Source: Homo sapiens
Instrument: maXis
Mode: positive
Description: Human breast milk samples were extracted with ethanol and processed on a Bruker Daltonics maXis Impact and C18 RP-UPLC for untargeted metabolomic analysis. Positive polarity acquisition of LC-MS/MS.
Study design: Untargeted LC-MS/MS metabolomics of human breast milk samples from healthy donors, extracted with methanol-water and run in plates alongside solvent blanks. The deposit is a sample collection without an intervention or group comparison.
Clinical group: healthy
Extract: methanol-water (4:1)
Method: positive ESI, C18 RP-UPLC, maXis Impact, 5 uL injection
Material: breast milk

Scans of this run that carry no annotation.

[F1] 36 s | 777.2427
strong (>30%): 362.098 435.126
medium (5-30%): 264.070 276.998 281.072 353.098 363.098 397.042 433.020 436.127
weak (<5%): 184.070 234.068 255.065 263.059 265.080 272.067 321.048 325.113 337.033 364.088 434.022 437.131

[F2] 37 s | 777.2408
strong (>30%): 362.097 435.126
medium (5-30%): 264.066 272.062 353.092 363.094 397.036 435.024 436.129
weak (<5%): 145.055 200.044 273.069 281.070 285.085 289.003 344.082 381.070 398.040 433.022 434.015 437.134 458.132

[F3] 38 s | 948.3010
strong (>30%): 362.097 435.125
medium (5-30%): 606.186
weak (<5%): 272.067 353.091 436.123 437.077 437.138 606.683 607.182 629.706

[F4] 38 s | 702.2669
strong (>30%): 163.059 362.096
medium (5-30%): 145.049 272.062 281.069 325.113 353.090 363.099 365.103
weak (<5%): 127.037 164.062 191.037 263.060 326.113 343.121 344.088

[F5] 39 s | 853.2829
strong (>30%): 511.163
medium (5-30%): 168.064 186.074 204.086 362.091 365.102 435.126 512.168
weak (<5%): 138.055 205.091 366.142 436.128 508.154 513.170

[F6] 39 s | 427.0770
strong (>30%): 261.027 279.039
medium (5-30%): 98.974 158.994 165.005 170.994 177.001 185.016 189.005 189.047 194.996 201.007 203.026 210.977 213.010 219.017 237.023 241.958 262.036 264.087 297.049 321.046

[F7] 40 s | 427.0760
strong (>30%): 261.027 279.040
medium (5-30%): 128.985 158.994 163.059 170.994 171.997 177.007 179.020 184.068 185.008 189.007 191.046 201.005 203.022 207.013 213.007 217.029 220.022 237.027 262.031 280.042

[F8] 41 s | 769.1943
strong (>30%): 279.044 321.049 427.076 483.104 603.141
medium (5-30%): 148.060 261.031 291.035 297.046 322.061 354.104 365.108 366.119 381.069 393.069 428.080 484.108 485.106 543.120 604.149 622.030 656.067

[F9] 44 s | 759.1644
strong (>30%): 279.040 321.047 435.057 483.101 603.143
medium (5-30%): 91.040 261.030 267.991 297.044 322.055 323.055 365.102 366.142 417.048 418.044 436.055 436.075 437.057 441.100 484.108 604.144 604.189

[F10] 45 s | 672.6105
strong (>30%): 353.089 362.094
medium (5-30%): 163.071 173.027 182.033 191.037 200.042 261.033 263.058 272.067 279.038 281.073 321.049 344.093 622.031
weak (<5%): 313.063 364.085 365.104 369.078 508.170 518.158 525.720

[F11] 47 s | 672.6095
strong (>30%): 191.039 272.066 362.094
medium (5-30%): 184.081 193.034 200.041 249.026 253.054 261.038 279.042 281.070 302.080 321.054 332.091 344.099 349.063 353.091 354.090 363.102 367.034 381.062 622.021

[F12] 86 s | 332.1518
strong (>30%): 105.033 149.059
medium (5-30%): 106.041 123.053 149.096 150.061 151.112 162.916 167.018 201.890 224.951 237.194 245.080 247.088 271.002 303.180
weak (<5%): 313.208 321.187

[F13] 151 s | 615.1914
strong (>30%): 337.104
medium (5-30%): 301.071 302.081 338.106
weak (<5%): 105.034 149.073 285.971 323.049 328.935 337.198 339.112 354.177 409.806 419.063 441.088 443.825 450.042 454.457 458.439 487.947 520.796 612.347

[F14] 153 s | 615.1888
strong (>30%): 337.105
medium (5-30%): 301.071 302.074 338.106
weak (<5%): 393.415 436.987 520.451

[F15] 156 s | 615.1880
strong (>30%): 337.104
medium (5-30%): 301.071 338.108
weak (<5%): 302.083 339.108 357.387 376.968 436.974

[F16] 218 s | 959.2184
strong (>30%): 286.177
medium (5-30%): 183.149 189.123 211.143 287.183 385.249 825.884 858.654 858.893
weak (<5%): 86.096 185.165 212.146 288.177 858.398 859.155 859.660 888.166

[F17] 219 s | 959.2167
strong (>30%): 183.149 286.176
medium (5-30%): 189.122 211.143 287.178 288.182 385.249
weak (<5%): 143.116 171.076 171.120 184.152 197.126 284.166 337.107 715.980 803.166 809.391 858.892 859.168 863.406 889.889 955.451

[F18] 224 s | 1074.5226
strong (>30%): 286.176
medium (5-30%): 133.060 183.145 189.123 211.146 212.141 287.179 314.051 385.252 391.214 444.713 687.420 693.410 813.020 845.702 846.048 877.429 880.137 893.076 939.752 940.423 979.122

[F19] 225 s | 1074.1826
strong (>30%): 286.175
medium (5-30%): 183.151 211.146 287.181 774.670 940.451 979.125 979.449
weak (<5%): 189.123 386.251 710.798 813.021 839.816 846.045 869.420 902.063 902.167 920.332 939.768 940.092 978.269 978.806

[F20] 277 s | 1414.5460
strong (>30%): 183.148 185.163 211.143 213.159 310.211 354.177 423.297 552.310 1414.536
medium (5-30%): 226.120 311.218 424.303 453.249 553.320 784.956 862.474 975.601 1143.640 1308.767 1361.007 1361.505 1362.245

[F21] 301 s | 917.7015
strong (>30%): 183.148 211.144 217.132 226.118 323.170 354.174 624.370
medium (5-30%): 136.078 169.132 198.124 227.116 245.129 282.181 324.226 327.166 339.199 387.201 436.254 453.239 507.224 598.305 716.352

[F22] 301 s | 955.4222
strong (>30%): 183.149 198.122 211.142 226.118 453.250
medium (5-30%): 84.045 136.075 169.130 226.149 233.123 245.131 282.186 354.175 367.235 380.193 410.242 436.253 578.316 598.297 629.324 698.347 716.359

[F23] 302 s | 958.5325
strong (>30%): 183.148 198.123 211.143 226.117
medium (5-30%): 115.085 169.096 169.133 197.125 226.152 227.117 323.170 327.166 340.165 410.238 422.240 436.255 453.248 465.212 578.304 629.330 677.398 716.359

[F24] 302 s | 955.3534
strong (>30%): 183.152 198.123 211.141 226.118
medium (5-30%): 120.081 169.134 212.143 227.118 245.123 268.163 309.159 327.165 340.163 340.182 354.177 367.235 410.235 436.255 473.236 480.320 500.279 716.366

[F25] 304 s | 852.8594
strong (>30%): 198.123 211.141 226.118
medium (5-30%): 110.069 129.101 169.133 183.150 217.133 227.104 233.129 245.131 282.183 323.165 325.186 327.164 354.176 436.249 453.242 507.227 598.297 604.327 624.377

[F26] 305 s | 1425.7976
strong (>30%): 183.149 226.117 323.169 436.256 598.299 624.371
medium (5-30%): 211.144 260.107 325.186 339.197 388.172 437.262 440.252 484.791 511.286 626.885 640.883 906.496 1059.625 1060.606 1190.424 1190.667

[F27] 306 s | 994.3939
strong (>30%): 183.149 198.122 211.143 226.119 323.171
medium (5-30%): 115.085 129.100 136.077 197.125 226.151 227.117 322.169 324.225 325.193 339.203 354.178 436.257 453.244 507.223 511.291 697.364 862.481

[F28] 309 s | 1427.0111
strong (>30%): 226.118 323.173 436.255 624.369
medium (5-30%): 183.149 198.123 211.143 325.227 327.164 337.103 437.254 440.248 452.285 487.253 511.290 598.304 697.364 753.456 834.514 894.489 1059.607 1190.418

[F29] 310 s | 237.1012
strong (>30%): 237.100
medium (5-30%): 183.066 201.077 219.092
weak (<5%): 128.989 142.948 146.996 150.974 173.047 185.049 193.040 197.007 215.020 219.019 220.085 234.083 235.049

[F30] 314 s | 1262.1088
strong (>30%): 211.144 226.116 436.255
medium (5-30%): 183.149 198.133 203.118 261.121 310.212 323.169 327.165 354.180 367.232 396.220 408.260 470.249 511.285 525.335 598.305 624.372 697.366 1059.615 1143.644

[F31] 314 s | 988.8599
strong (>30%): 183.149 226.117
medium (5-30%): 110.073 115.089 197.129 198.125 211.148 245.132 309.147 323.168 325.228 354.178 436.256 453.246 464.225 511.282 624.364 640.377 641.388 881.538 948.568 956.042

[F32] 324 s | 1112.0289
strong (>30%): 183.149 211.143 226.117
medium (5-30%): 169.096 169.132 268.167 323.172 340.161 354.177 367.234 410.241 426.238 436.258 453.242 480.329 511.292 523.322 566.329 572.324 588.274 624.369 911.491

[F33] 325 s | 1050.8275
strong (>30%): 183.150 211.142 226.116 323.170
medium (5-30%): 101.069 115.087 226.160 245.124 252.109 268.163 298.175 309.157 318.143 354.173 410.238 436.261 453.252 480.309 598.296 624.373 697.374 905.488

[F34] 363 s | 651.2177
strong (>30%): 337.103 338.104
medium (5-30%): 169.017 215.012 217.914 220.940 265.915 373.040 399.082 411.864 441.108 443.953 486.855 496.935 497.432 540.437 557.021 558.982 563.034 571.033 602.995 625.111

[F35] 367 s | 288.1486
strong (>30%): 247.122 265.132
medium (5-30%): 84.962 95.085 133.042 134.014 134.981 145.018 165.088 167.015 182.949 211.103 229.110 233.071 233.101 246.811 251.134 266.135 269.124 282.024 283.141 284.148

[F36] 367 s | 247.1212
strong (>30%): 211.099 229.113 247.121
medium (5-30%): 83.027 97.990 98.978 107.056 136.992 167.036 179.064 184.069 195.131 203.066 212.101 231.146 234.867

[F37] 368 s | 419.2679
strong (>30%): 247.121 265.133
medium (5-30%): 211.100 229.112 248.129 283.146 288.151
weak (<5%): 149.016 155.022 184.982 205.009 229.147 247.086 249.911 261.141 263.050 266.133 280.905 287.070 296.989 333.167 415.304

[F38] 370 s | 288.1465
strong (>30%): 247.119 265.130
medium (5-30%): 128.984 131.089 135.009 150.020 165.010 169.002 178.909 178.996 191.180 211.096 213.882 219.099 229.063 229.109 251.119 252.199 268.875 271.114 283.140
weak (<5%): 150.961

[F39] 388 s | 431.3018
strong (>30%): 149.012 167.022 203.113 223.049 275.153 294.194 331.178 349.191
medium (5-30%): 112.027 131.002 183.177 185.036 212.117 239.131 257.142 257.210 276.155 293.164 294.165 313.166 332.180 350.194

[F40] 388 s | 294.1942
strong (>30%): 149.011 257.141 275.151
medium (5-30%): 112.027 116.985 131.000 134.995 167.022 223.047 239.133 276.155
weak (<5%): 98.975 109.102 113.052 119.000 127.073 167.060 168.029 185.032 220.199 257.211 258.222

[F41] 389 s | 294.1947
strong (>30%): 131.001 167.022 257.140 275.150
medium (5-30%): 95.092 98.973 109.100 117.031 123.117 149.014 163.026 168.028 173.134 178.996 185.028 205.926 223.046 233.195 239.131 240.134 275.239 276.158

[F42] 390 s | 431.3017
strong (>30%): 167.022 203.112 223.048 257.144 275.153 293.165 294.198 331.176 349.190
medium (5-30%): 93.073 112.030 131.001 149.012 184.107 185.033 212.117 228.941 241.061 257.205 276.160 313.174 335.205

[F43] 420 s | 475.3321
strong (>30%): 275.151 293.161
medium (5-30%): 239.133 257.142 276.155 294.167
weak (<5%): 145.102 163.145 169.014 240.130 259.136 275.101 311.167 334.125 337.196 355.136 357.144 377.083 401.240 421.248 471.974 475.332

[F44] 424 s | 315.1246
strong (>30%): 149.059 275.151 293.164
medium (5-30%): 105.033 199.067 239.131 257.142 276.156 279.146 309.142 311.173
weak (<5%): 135.045 148.967 150.063 174.117 189.096 195.055 217.143 258.146 271.109 277.155 298.194

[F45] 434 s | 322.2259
strong (>30%): 131.000 167.022 267.162 285.173 303.184
medium (5-30%): 95.090 111.116 112.026 119.005 121.035 149.010 168.028 191.023 223.049 237.093 268.162 285.240 286.179 304.187
weak (<5%): 131.069 223.010 280.104

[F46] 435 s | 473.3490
strong (>30%): 167.022 217.125 223.049 285.174 303.185 322.227 359.210 377.223
medium (5-30%): 112.027 131.002 149.011 218.132 267.160 285.243 286.180 304.187 321.196 322.725 360.213 378.227 433.251 473.350

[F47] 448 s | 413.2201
strong (>30%): 293.181 311.188 329.198
medium (5-30%): 190.965 202.034 216.978 265.116 294.188 312.195 330.201 331.206 337.211
weak (<5%): 164.937 171.029 194.040 194.901 217.073 225.057 310.173 319.209 355.212 373.219

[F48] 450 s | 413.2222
strong (>30%): 311.188 329.198 330.200
medium (5-30%): 130.929 133.032 159.007 176.982 180.955 186.954 190.964 205.019 229.083 264.281 293.179 295.186 312.192 316.198 319.195 337.203 339.223 354.197 359.254

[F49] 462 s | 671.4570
strong (>30%): 317.180 335.189 337.203
medium (5-30%): 318.184 319.195 336.193 338.207 353.201 355.213 356.218
weak (<5%): 117.042 320.200 377.264 393.229 668.401 671.450

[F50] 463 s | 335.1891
strong (>30%): 317.179 335.188
medium (5-30%): 124.968 128.983 131.001 140.985 146.997 149.009 149.058 153.020 165.018 167.003 167.025 172.989 174.991 179.036 183.001 185.012 187.004 189.006 318.179 333.153

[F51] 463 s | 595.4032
strong (>30%): 317.179 335.190
medium (5-30%): 318.186 336.192
weak (<5%): 301.200 337.197 353.212 358.208

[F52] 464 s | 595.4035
strong (>30%): 317.179 335.189
medium (5-30%): 318.180 336.192
weak (<5%): 319.184 319.210 337.193

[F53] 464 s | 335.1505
strong (>30%): 317.177
medium (5-30%): 130.999 146.996 149.015 149.060 153.022 161.007 167.000 170.998 174.994 177.023 189.009 190.998 199.024 201.011 201.027 211.003 242.052 245.109 318.175 331.132 333.150

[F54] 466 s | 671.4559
strong (>30%): 317.178 335.189 337.204
medium (5-30%): 318.183 319.194 319.228 336.189 338.207 353.209 355.215 356.211 377.260 393.232 394.227 671.456
weak (<5%): 184.071 287.065 369.207 381.225 393.734 597.453 669.328

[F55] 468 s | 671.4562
strong (>30%): 317.177 335.189 337.207
medium (5-30%): 133.086 273.983 281.304 284.960 297.991 318.183 319.197 336.193 337.106 338.215 339.200 353.210 355.221 369.202 393.227 393.278 394.230 408.700 669.409

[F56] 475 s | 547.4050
strong (>30%): 311.190 329.200
medium (5-30%): 293.179 312.194 330.202
weak (<5%): 313.197

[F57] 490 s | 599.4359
strong (>30%): 337.206
medium (5-30%): 319.194 338.206 355.216 356.220
weak (<5%): 320.196 339.236

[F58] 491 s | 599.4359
strong (>30%): 337.205
medium (5-30%): 319.194 338.211 355.216
weak (<5%): 320.198 356.220

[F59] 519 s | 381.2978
strong (>30%): 140.985 170.993 174.989 185.011 189.007 203.021
medium (5-30%): 131.001 132.994 143.000 153.021 156.978 157.019 161.011 167.041 169.017 171.029 176.985 187.008 191.002 199.025 205.019 207.070

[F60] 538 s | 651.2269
strong (>30%): 337.104
medium (5-30%): 218.927 245.842 264.241 264.271 331.223 338.112 339.117 511.163 541.046 561.199
